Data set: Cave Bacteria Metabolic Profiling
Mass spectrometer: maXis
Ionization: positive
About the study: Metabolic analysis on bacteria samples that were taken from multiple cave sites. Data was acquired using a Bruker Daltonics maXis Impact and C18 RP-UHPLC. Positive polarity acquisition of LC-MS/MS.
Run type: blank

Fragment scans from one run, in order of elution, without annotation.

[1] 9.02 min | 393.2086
- >20%: 393.209
- <20%: 135.117 138.130 139.072 149.021 154.055 157.113 158.081 172.092 184.893 186.182 199.022 205.128 233.128 254.104 255.904 302.189 319.727 359.221 377.166 391.265 391.314

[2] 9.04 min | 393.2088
- >20%: 391.281 393.209
- <20%: 89.015 90.980 116.969 124.047 134.101 149.024 171.146 172.096 173.019 173.131 184.886 189.122 196.865 199.005 203.182 213.020 239.051 248.197 305.175 323.134

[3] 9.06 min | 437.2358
- >20%: 437.235
- <20%: 110.071 149.129 151.082 155.079 162.913 184.894 185.889 186.111 213.011 220.143 240.088 252.911 267.109 296.959 305.209 314.841 316.384 359.176 385.824 418.407 435.220

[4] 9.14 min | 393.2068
- >20%: 149.020 393.208
- <20%: 87.045 108.078 109.064 113.099 116.981 169.000 174.989 180.062 189.005 189.092 206.088 218.039 231.055 247.212 275.085 315.159 329.692 331.166 345.236 349.199

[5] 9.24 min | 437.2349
- >20%: 437.233
- <20%: 87.045 90.976 95.082 107.086 137.134 164.923 165.990 171.040 172.094 173.092 184.887 263.125 284.967 295.140 326.832 332.031 346.785 346.952 355.213 389.301 397.174

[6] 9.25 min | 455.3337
- >20%: 184.886 455.333
- <20%: 80.945 87.044 107.086 123.118 172.098 176.147 178.163 186.149 199.148 246.119 268.931 271.103 277.212 333.830 399.678 407.012 409.357 411.322 413.239 453.436

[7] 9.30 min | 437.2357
- >20%: 437.235
- <20%: 87.041 91.057 99.082 103.914 109.104 115.965 123.081 128.952 130.085 135.079 135.123 144.918 150.106 151.180 172.094 184.892 214.251 252.876 314.111 390.297 417.322

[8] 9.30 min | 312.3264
- >20%: 312.326
- <20%: 95.086 101.058 114.099 115.054 116.107 130.123 136.074 147.092 174.985 180.030 184.166 184.884 185.894 185.989 213.168 215.149 243.184 249.945 257.263 268.205 310.308

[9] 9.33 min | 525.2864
- >20%: 525.286
- <20%: 117.067 121.063 147.020 148.988 184.979 218.192 262.094 277.136 280.968 284.947 294.989 306.993 312.170 328.970 417.806 481.249 495.247 505.903 523.269 523.363 523.398

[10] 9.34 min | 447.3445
- >20%: 401.338 447.345
- <20%: 95.087 104.060 138.909 140.076 169.093 177.092 201.161 222.156 233.047 257.107 264.151 272.145 291.246 309.148 329.230 386.148 399.287 401.397 403.267 403.362

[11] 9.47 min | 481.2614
- >20%: 481.261
- <20%: 58.941 87.060 90.974 103.877 125.105 126.977 158.081 172.093 173.101 177.017 184.888 187.116 198.086 216.086 217.195 254.112 338.181 340.660 344.129 407.132 479.236

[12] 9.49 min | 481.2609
- >20%: 481.261
- <20%: 90.978 124.087 148.981 158.083 168.066 172.095 172.120 184.080 213.113 226.087 249.254 254.101 261.264 372.805 375.816 377.309 413.268 435.290 437.478 447.467 479.239

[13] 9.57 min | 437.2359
- >20%: 437.235
- <20%: 81.948 95.086 105.068 106.879 118.979 119.081 134.090 149.027 149.136 149.158 149.985 184.887 221.218 226.949 252.876 254.932 267.125 371.279 435.211 435.266 435.357

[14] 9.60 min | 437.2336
- >20%: 437.235
- <20%: 95.084 99.048 110.130 123.115 157.023 157.095 159.037 159.117 165.197 172.098 183.118 185.888 191.082 245.085 252.882 253.885 268.113 292.159 393.337 420.369 435.210

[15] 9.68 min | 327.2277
- >20%: 327.227
- <20%: 113.061 116.104 116.979 121.100 156.970 164.003 186.111 189.046 203.145 206.131 245.895 253.145 255.144 256.279 261.897 267.171 272.125 283.720 284.196 284.289 325.340

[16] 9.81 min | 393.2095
- >20%: 149.027 393.208
- <20%: 90.982 101.054 110.092 119.096 124.947 144.079 150.023 156.961 158.961 173.105 175.114 184.885 184.998 188.988 195.101 224.060 323.149 391.271 391.325 391.355

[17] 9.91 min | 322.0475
- >20%: 245.996 260.011 278.022 290.022 308.031 322.047
- <20%: 167.012 186.009 200.974 201.019 215.034 215.983 227.984 230.001 230.981 233.041 248.011 261.004 279.024 291.023 309.038 310.039

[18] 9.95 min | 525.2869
- >20%: 525.287
- <20%: 80.948 90.976 95.082 118.967 130.087 163.037 172.093 184.890 190.901 209.032 234.932 240.088 291.185 357.193 407.188 460.822 465.156 482.035 522.591 523.270 523.708

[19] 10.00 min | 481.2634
- >20%: 481.261
- <20%: 83.084 144.923 158.091 170.058 172.099 184.887 187.113 201.136 206.011 242.165 251.226 254.096 277.172 293.149 313.094 315.192 342.858 421.222 438.218 479.249 479.367

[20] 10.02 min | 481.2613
- >20%: 481.262
- <20%: 87.041 90.974 119.083 124.082 132.843 172.095 175.991 177.169 184.894 186.111 189.172 254.099 255.097 272.168 298.142 316.911 365.214 365.267 445.407 470.073 479.240

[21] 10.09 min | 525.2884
- >20%: 525.287
- <20%: 90.976 132.076 190.102 190.898 191.178 191.904 222.257 245.222 252.873 265.147 269.825 319.351 328.268 386.820 389.385 403.834 438.310 441.098 481.406 523.270 523.317

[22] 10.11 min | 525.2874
- >20%: 525.288
- <20%: 87.117 90.974 105.090 107.967 134.083 148.983 159.986 184.888 190.902 191.115 196.124 198.993 207.177 213.075 225.051 225.108 232.910 359.202 396.347 415.432 523.262

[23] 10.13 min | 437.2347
- >20%: 437.235
- <20%: 82.944 98.105 109.102 119.089 172.098 179.145 184.887 186.118 187.113 240.097 243.168 254.158 257.751 264.164 275.213 297.130 342.136 347.362 378.008 390.338 435.326

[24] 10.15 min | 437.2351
- >20%: 437.236
- <20%: 98.983 107.082 125.098 132.985 158.096 163.149 172.098 186.106 203.060 205.038 208.093 210.109 243.197 245.079 258.064 268.116 344.294 367.176 393.317 435.221 435.265

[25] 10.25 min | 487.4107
- >20%: 317.212 485.344 487.412
- <20%: 87.041 142.934 172.100 184.982 185.889 194.078 247.215 252.058 253.135 254.115 281.111 300.984 332.129 347.152 347.240 349.177 442.465 456.082 485.458

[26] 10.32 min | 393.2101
- >20%: 134.095 393.208
- <20%: 85.100 116.061 119.093 135.000 135.101 141.122 148.116 149.023 158.077 236.244 237.149 305.147 319.230 323.253 347.185 373.254 391.187 391.208 391.276 391.313

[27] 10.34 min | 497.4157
- >20%: 497.415
- <20%: 80.943 90.980 127.042 132.987 158.970 170.969 184.890 191.032 225.066 257.008 268.115 315.014 329.847 359.230 372.260 453.364 479.241 481.829 495.247 495.300 495.374

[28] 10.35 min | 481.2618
- >20%: 254.102 481.260
- <20%: 103.052 128.154 143.065 149.131 161.023 172.097 185.097 203.105 226.075 291.208 291.280 332.332 343.217 345.125 358.415 399.285 434.348 437.173 479.247 479.342

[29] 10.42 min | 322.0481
- >20%: 227.986 245.996 260.012 278.022 290.021 308.032 322.049
- <20%: 153.983 167.014 186.007 197.976 201.019 202.002 215.035 215.985 216.020 229.998 230.985 248.009 279.023 291.023 309.036

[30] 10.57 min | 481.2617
- >20%: 481.263
- <20%: 107.969 123.096 123.119 128.050 135.121 148.980 172.098 190.015 198.120 217.124 219.180 245.115 247.131 315.185 345.162 374.365 391.357 413.308 419.372 435.323 479.242

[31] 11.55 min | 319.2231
- >20%: 245.996 260.011 278.022 290.021 308.033
- <20%: 140.053 153.988 167.013 172.098 183.007 185.022 186.009 197.025 201.019 213.017 215.035 215.987 227.983 230.001 248.010 260.996 261.994

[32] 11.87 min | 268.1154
- >20%: 87.045 101.059 112.076 172.098 186.110 187.114
- <20%: 93.070 102.062 126.123 162.105 162.135 167.106 186.144 198.077 211.112 222.129 225.144 226.254 227.098 238.133 251.144 266.194

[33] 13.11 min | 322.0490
- >20%: 227.986 245.996 248.010 260.013 278.023 290.023 308.034 322.048
- <20%: 167.014 172.097 186.008 197.974 215.036 215.984 216.024 230.001 230.990 231.027 233.045 261.004 279.039 291.023
